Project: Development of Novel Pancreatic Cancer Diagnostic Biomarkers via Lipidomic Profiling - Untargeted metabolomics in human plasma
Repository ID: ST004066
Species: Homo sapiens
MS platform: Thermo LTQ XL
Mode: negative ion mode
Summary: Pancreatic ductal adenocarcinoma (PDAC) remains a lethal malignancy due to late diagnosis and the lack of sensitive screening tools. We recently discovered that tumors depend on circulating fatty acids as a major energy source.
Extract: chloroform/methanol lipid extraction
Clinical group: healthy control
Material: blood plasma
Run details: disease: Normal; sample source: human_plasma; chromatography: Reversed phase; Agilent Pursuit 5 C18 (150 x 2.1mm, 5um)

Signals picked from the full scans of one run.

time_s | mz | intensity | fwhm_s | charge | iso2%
286 | 355.3 | 3.2e5 | 10 | - | -
286 | 341.3 | 3.0e5 | 11 | - | -
286 | 313.3 | 1.5e5 | 11 | - | -
286 | 301.2 | 1.2e5 | 3 | - | -
286 | 353.3 | 1.1e5 | 10 | - | -
286 | 339.3 | 9.5e4 | 5 | - | -
287 | 249.0 | 2.0e5 | 14 | - | -
287 | 325.3 | 1.1e5 | 5 | - | -
287 | 316.9 | 7.2e4 | 5 | - | -
288 | 181.0 | 2.4e5 | 14 | - | -
289 | 317.2 | 1.7e5 | 5 | - | -
289 | 113.0 | 1.3e6 | 12 | - | -
290 | 327.3 | 4.6e5 | 4 | 1 | -
290 | 493.3 | 4.3e5 | 7 | 1 | -
290 | 331.3 | 2.5e5 | 3 | - | -
290 | 369.3 | 2.3e5 | 12 | - | -
290 | 563.5 | 1.5e5 | 2 | - | -
290 | 507.3 | 1.4e5 | 4 | - | -
290 | 381.3 | 9.3e4 | 11 | - | -
291 | 281.2 | 2.5e6 | 4 | 1 | -
291 | 409.4 | 1.1e5 | 4 | - | -
291 | 297.2 | 3.2e5 | 4 | - | -
291 | 425.4 | 1.2e5 | 4 | - | -
293 | 397.4 | 1.4e5 | 5 | - | -
294 | 334.3 | 1.3e5 | 3 | - | -
294 | 393.3 | 1.6e5 | 4 | - | -
295 | 285.2 | 4.9e4 | 2 | - | -
296 | 337.3 | 8.0e4 | 3 | - | -
296 | 229.2 | 6.2e4 | 21 | - | -
296 | 299.3 | 5.4e4 | 4 | - | -
296 | 243.2 | 5.1e4 | 15 | - | -
296 | 271.2 | 4.7e4 | 2 | - | -
296 | 293.2 | 4.2e4 | 3 | - | -
297 | 173.1 | 1.0e5 | 21 | - | -
297 | 187.1 | 7.9e4 | 19 | - | -
297 | 257.2 | 5.4e4 | 5 | - | -
299 | 377.3 | 4.0e5 | 5 | 1 | 29
299 | 387.3 | 6.9e4 | 4 | - | -
300 | 404.3 | 8.1e4 | 3 | - | -
300 | 564.3 | 5.7e5 | 5 | 1 | -
301 | 346.2 | 7.0e5 | 5 | 1 | -
301 | 103.0 | 8.8e4 | 10 | - | -
305 | 857.5 | 6.6e4 | 5 | - | -
305 | 130.9 | 4.0e4 | 5 | - | -
305 | 165.0 | 4.0e4 | 6 | - | -
306 | 405.3 | 3.9e4 | 2 | - | -
306 | 447.4 | 9.5e4 | 5 | - | -
306 | 419.3 | 3.5e4 | 3 | - | -
307 | 391.3 | 3.5e4 | 3 | - | -
307 | 833.5 | 7.7e4 | 6 | 1 | -
308 | 465.3 | 7.8e4 | 16 | - | -
310 | 187.1 | 5.9e4 | 16 | - | -
312 | 145.1 | 4.5e4 | 5 | - | -
314 | 201.1 | 5.6e4 | 6 | - | -
314 | 250.1 | 4.3e4 | 10 | - | -
314 | 257.2 | 5.5e4 | 10 | - | -
314 | 293.2 | 5.3e4 | 6 | - | -
314 | 243.2 | 5.0e4 | 7 | - | -
314 | 285.2 | 4.8e4 | 10 | - | -
316 | 271.2 | 4.4e4 | 7 | - | -
317 | 299.3 | 5.7e4 | 10 | - | -
317 | 393.2 | 6.1e4 | 4 | - | -
318 | 283.3 | 4.6e5 | 5 | 1 | -
318 | 409.4 | 5.6e4 | 4 | - | -
319 | 383.4 | 1.8e5 | 8 | - | -
319 | 411.4 | 1.2e5 | 7 | - | -
319 | 329.3 | 1.1e5 | 3 | - | -
319 | 341.3 | 9.5e4 | 13 | - | -
320 | 367.2 | 2.1e5 | 6 | - | -
320 | 355.3 | 1.8e5 | 6 | - | -
320 | 397.4 | 1.5e5 | 7 | - | -
320 | 381.3 | 6.5e4 | 5 | - | -
320 | 425.4 | 6.5e4 | 5 | - | -
320 | 370.3 | 2.6e5 | 4 | - | -
320 | 353.3 | 1.1e5 | 6 | - | -
321 | 372.3 | 5.3e5 | 4 | 1 | 30
322 | 344.0 | 2.2e5 | 4 | - | -
322 | 835.5 | 9.4e4 | 4 | - | -
322 | 165.0 | 7.7e4 | 22 | - | -
322 | 465.3 | 1.5e5 | 3 | - | -
322 | 139.0 | 1.4e5 | 15 | - | -
322 | 909.5 | 8.3e4 | 5 | - | -
324 | 130.9 | 4.8e4 | 37 | - | -
325 | 91.0 | 6.9e4 | 4 | - | -
325 | 405.3 | 7.1e4 | 10 | - | -
325 | 145.7 | 6.7e4 | 9 | - | -
325 | 115.1 | 6.3e4 | 3 | - | -
325 | 115.1 | 6.2e4 | 13 | - | -
325 | 419.3 | 5.1e4 | 10 | - | -
325 | 77.0 | 4.7e4 | 7 | - | -
326 | 885.5 | 7.9e5 | 10 | 1 | 15
326 | 433.3 | 5.1e4 | 11 | - | -
326 | 447.4 | 4.5e4 | 10 | - | -
327 | 115.1 | 8.8e4 | 8 | - | -
327 | 115.1 | 6.7e4 | 10 | - | -
330 | 861.5 | 1.8e5 | 11 | 1 | -
330 | 115.1 | 4.5e4 | 16 | - | -
334 | 213.0 | 1.2e5 | 107 | - | -
334 | 169.0 | 8.7e4 | 108 | - | -
342 | 201.1 | 3.1e4 | 10 | - | -
346 | 187.1 | 4.8e4 | 28 | - | -
346 | 243.2 | 4.3e4 | 12 | - | -
346 | 201.1 | 3.9e4 | 4 | - | -
347 | 355.3 | 3.8e4 | 3 | - | -
349 | 381.3 | 7.5e4 | 5 | - | -
349 | 243.2 | 3.8e4 | 12 | - | -
349 | 91.0 | 3.6e4 | 3 | - | -
349 | 411.4 | 3.5e4 | 21 | - | -
349 | 299.3 | 3.3e4 | 11 | - | -
352 | 446.4 | 2.8e4 | 2 | - | -
352 | 229.2 | 5.1e4 | 27 | - | -
352 | 293.2 | 4.3e4 | 23 | - | -
352 | 257.2 | 3.8e4 | 21 | - | -
352 | 397.4 | 3.8e4 | 25 | - | -
352 | 285.2 | 3.6e4 | 17 | - | -
352 | 159.1 | 3.6e4 | 60 | - | -
354 | 113.0 | 4.1e5 | 15 | - | -
354 | 181.0 | 7.3e4 | 16 | - | -
354 | 249.0 | 4.9e4 | 11 | - | -
354 | 103.0 | 4.5e4 | 11 | - | -
354 | 271.2 | 3.3e4 | 22 | - | -
355 | 201.1 | 4.4e4 | 15 | - | -
356 | 187.1 | 5.3e4 | 34 | - | -
357 | 243.2 | 3.5e4 | 7 | - | -
358 | 729.6 | 3.5e4 | 5 | - | -
358 | 215.2 | 3.4e4 | 20 | - | -
358 | 699.6 | 3.1e4 | 3 | - | -
358 | 138.0 | 2.6e4 | 47 | - | -
359 | 173.1 | 8.7e4 | 63 | - | -
359 | 145.1 | 3.7e4 | 64 | - | -
360 | 91.0 | 4.5e4 | 10 | - | -
361 | 721.5 | 2.8e4 | 5 | - | -
363 | 719.5 | 2.9e5 | 7 | 1 | -
363 | 709.5 | 2.7e4 | 4 | - | -
365 | 643.6 | 2.5e4 | 3 | - | -
365 | 653.6 | 6.8e4 | 6 | 1 | -
366 | 397.4 | 1.7e4 | 5 | - | -
368 | 163.0 | 1.7e4 | 36 | - | -
370 | 745.5 | 2.7e5 | 9 | 1 | 11
370 | 735.5 | 2.0e4 | 5 | - | -
374 | 554.5 | 3.6e4 | 5 | - | -
375 | 131.1 | 2.0e4 | 33 | - | -
376 | 181.0 | 2.8e4 | 16 | - | -
376 | 215.2 | 2.0e4 | 27 | - | -
376 | 157.0 | 1.5e4 | 3 | - | -
376 | 271.2 | 1.5e4 | 7 | - | -
377 | 293.2 | 1.5e4 | 5 | - | -
378 | 249.0 | 1.6e4 | 3 | - | -
381 | 580.5 | 3.6e4 | 5 | - | -
383 | 733.5 | 1.3e5 | 8 | 1 | -
385 | 774.5 | 4.8e4 | 8 | 1 | -
387 | 187.1 | 3.3e4 | 14 | - | -
387 | 239.1 | 2.0e4 | 41 | - | -
389 | 800.5 | 6.9e4 | 6 | 1 | -
390 | 383.4 | 1.5e4 | 3 | - | -
393 | 103.0 | 1.7e4 | 9 | - | -
393 | 824.5 | 9.8e4 | 8 | 1 | -
393 | 129.0 | 1.7e4 | 10 | - | -
393 | 251.1 | 1.4e4 | 13 | - | -
397 | 250.1 | 9.5e4 | 43 | - | -
397 | 155.0 | 3.3e4 | 40 | - | -
398 | 826.6 | 3.9e4 | 5 | 1 | -
404 | 747.6 | 2.8e5 | 8 | 1 | 10
404 | 737.5 | 1.2e4 | 6 | - | -
404 | 659.5 | 9.9e3 | 4 | - | -
405 | 365.3 | 8.8e3 | 3 | - | -
406 | 145.7 | 8.3e3 | 5 | - | -
410 | 243.2 | 7.5e3 | 10 | - | -
411 | 850.6 | 6.6e4 | 10 | 1 | 15
414 | 762.5 | 2.9e4 | 7 | 1 | -
414 | 773.6 | 1.8e4 | 5 | - | -
415 | 776.5 | 1.8e4 | 5 | - | -
419 | 138.0 | 9.6e3 | 22 | - | -
419 | 826.6 | 9.2e4 | 7 | 1 | 13
419 | 582.5 | 3.8e4 | 7 | 1 | -
423 | 738.5 | 1.1e4 | 4 | - | -
426 | 129.0 | 2.1e4 | 24 | - | -
426 | 131.1 | 8.6e3 | 9 | - | -
427 | 111.0 | 9.0e3 | 6 | - | -
427 | 243.2 | 8.5e3 | 9 | - | -
429 | 714.5 | 1.5e4 | 6 | - | -
432 | 802.6 | 9.8e4 | 16 | 1 | 12
433 | 746.5 | 2.6e4 | 10 | 1 | -
436 | 103.0 | 2.9e4 | 12 | - | -
436 | 251.1 | 1.2e4 | 34 | - | -
437 | 828.6 | 6.1e4 | 20 | 1 | -
442 | 852.6 | 2.9e4 | 5 | - | -
444 | 117.0 | 2.0e4 | 3 | - | -
444 | 155.0 | 2.8e4 | 33 | - | -
445 | 772.5 | 1.3e5 | 6 | 1 | -
445 | 764.5 | 5.9e4 | 6 | 1 | -
446 | 722.5 | 4.8e5 | 6 | 1 | 11
446 | 115.1 | 3.0e4 | 8 | - | -
446 | 271.2 | 2.2e4 | 7 | - | -
448 | 469.3 | 3.1e4 | 5 | - | -
451 | 139.0 | 2.9e4 | 6 | - | -
452 | 113.0 | 1.3e6 | 7 | - | -
452 | 748.5 | 5.5e5 | 7 | 1 | 12
452 | 760.5 | 6.0e4 | 5 | - | -
452 | 395.4 | 4.1e4 | 12 | - | -
